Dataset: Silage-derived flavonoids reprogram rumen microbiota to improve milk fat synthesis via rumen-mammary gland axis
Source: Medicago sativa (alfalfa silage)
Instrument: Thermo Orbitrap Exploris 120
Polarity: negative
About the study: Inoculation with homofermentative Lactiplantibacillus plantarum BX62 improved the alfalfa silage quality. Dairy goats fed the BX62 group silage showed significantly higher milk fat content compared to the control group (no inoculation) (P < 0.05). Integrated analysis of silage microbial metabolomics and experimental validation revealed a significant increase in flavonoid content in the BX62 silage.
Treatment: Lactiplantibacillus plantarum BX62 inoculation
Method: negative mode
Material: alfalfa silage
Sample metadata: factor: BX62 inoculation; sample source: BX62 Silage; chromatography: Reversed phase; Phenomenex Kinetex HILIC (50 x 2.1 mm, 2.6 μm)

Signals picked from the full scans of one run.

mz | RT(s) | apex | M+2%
766.521 | 315 | 4.2e6 | 40
353.341 | 315 | 1.8e6 | -
71.681 | 315 | 1.6e6 | -
533.456 | 315 | 1.5e6 | -
650.425 | 315 | 1.0e6 | -
267.232 | 316 | 6.4e6 | -
623.406 | 316 | 1.8e6 | -
74.684 | 316 | 1.5e6 | -
223.027 | 316 | 3.4e6 | -
297.046 | 316 | 3.2e6 | -
239.059 | 316 | 3.2e6 | -
71.904 | 316 | 2.5e6 | -
507.440 | 316 | 2.1e6 | -
283.067 | 316 | 2.0e6 | -
340.284 | 316 | 1.3e6 | -
165.040 | 316 | 4.3e6 | -
863.375 | 316 | 3.0e6 | 57
699.183 | 316 | 2.3e6 | 48
72.015 | 316 | 1.0e6 | -
74.795 | 316 | 9.9e5 | -
373.167 | 317 | 2.6e6 | -
555.440 | 317 | 1.5e6 | -
591.417 | 318 | 9.6e5 | 31
293.247 | 318 | 1.5e6 | -
378.300 | 319 | 3.9e6 | -
487.279 | 319 | 3.9e6 | -
441.295 | 319 | 2.1e6 | -
363.266 | 319 | 1.6e6 | -
455.311 | 320 | 5.4e6 | -
414.276 | 320 | 2.5e6 | -
524.209 | 320 | 1.4e6 | -
492.240 | 320 | 1.3e6 | -
334.222 | 320 | 6.3e6 | -
460.261 | 320 | 5.1e6 | 33
590.452 | 320 | 3.2e6 | -
229.047 | 320 | 1.8e6 | -
379.303 | 320 | 1.1e6 | -
662.452 | 320 | 1.1e6 | -
371.151 | 320 | 4.7e6 | -
513.235 | 320 | 1.4e6 | -
631.076 | 320 | 1.3e6 | 75
495.367 | 320 | 1.1e6 | -
336.253 | 320 | 1.0e6 | -
541.364 | 321 | 8.2e6 | 9
696.518 | 321 | 6.6e6 | 13
90.723 | 321 | 2.6e6 | -
529.445 | 321 | 2.3e6 | -
650.534 | 321 | 1.9e6 | -
251.095 | 321 | 1.9e6 | -
447.237 | 321 | 1.4e6 | -
449.310 | 321 | 1.3e6 | -
567.461 | 321 | 1.2e6 | -
408.274 | 321 | 1.0e6 | -
608.487 | 321 | 9.6e5 | -
291.208 | 321 | 5.4e6 | 16
285.039 | 321 | 4.2e6 | -
349.237 | 321 | 4.1e6 | -
943.696 | 321 | 3.5e6 | -
225.221 | 321 | 3.4e6 | -
395.219 | 321 | 2.5e6 | 29
492.271 | 321 | 2.4e6 | -
621.471 | 321 | 2.1e6 | -
655.347 | 321 | 1.9e6 | 40
801.480 | 321 | 1.8e6 | -
738.506 | 321 | 1.4e6 | -
813.480 | 321 | 1.3e6 | -
387.273 | 321 | 1.3e6 | -
465.304 | 321 | 1.3e6 | -
82.954 | 321 | 1.2e6 | -
206.081 | 321 | 1.2e6 | -
721.499 | 322 | 6.6e6 | 11
671.463 | 322 | 5.8e6 | -
659.463 | 322 | 5.2e6 | -
76.165 | 322 | 3.9e6 | -
985.742 | 322 | 3.8e6 | -
661.478 | 322 | 3.7e6 | -
845.542 | 322 | 3.4e6 | -
380.279 | 322 | 3.1e6 | -
301.034 | 322 | 2.9e6 | -
967.696 | 322 | 2.9e6 | -
365.195 | 322 | 2.6e6 | -
983.727 | 322 | 2.5e6 | -
424.252 | 322 | 1.8e6 | -
673.477 | 322 | 1.8e6 | -
965.680 | 322 | 1.6e6 | -
76.277 | 322 | 1.5e6 | -
829.514 | 322 | 1.4e6 | -
971.727 | 322 | 1.4e6 | -
861.547 | 322 | 1.2e6 | -
90.610 | 322 | 1.1e6 | -
773.530 | 322 | 1.1e6 | -
653.345 | 322 | 1.1e6 | -
875.516 | 322 | 1.0e6 | -
652.345 | 322 | 9.9e5 | -
90.612 | 322 | 7.0e6 | -
699.494 | 322 | 5.3e6 | 17
683.463 | 322 | 3.5e6 | -
669.447 | 322 | 3.2e6 | -
90.723 | 322 | 3.1e6 | -
709.478 | 322 | 2.4e6 | -
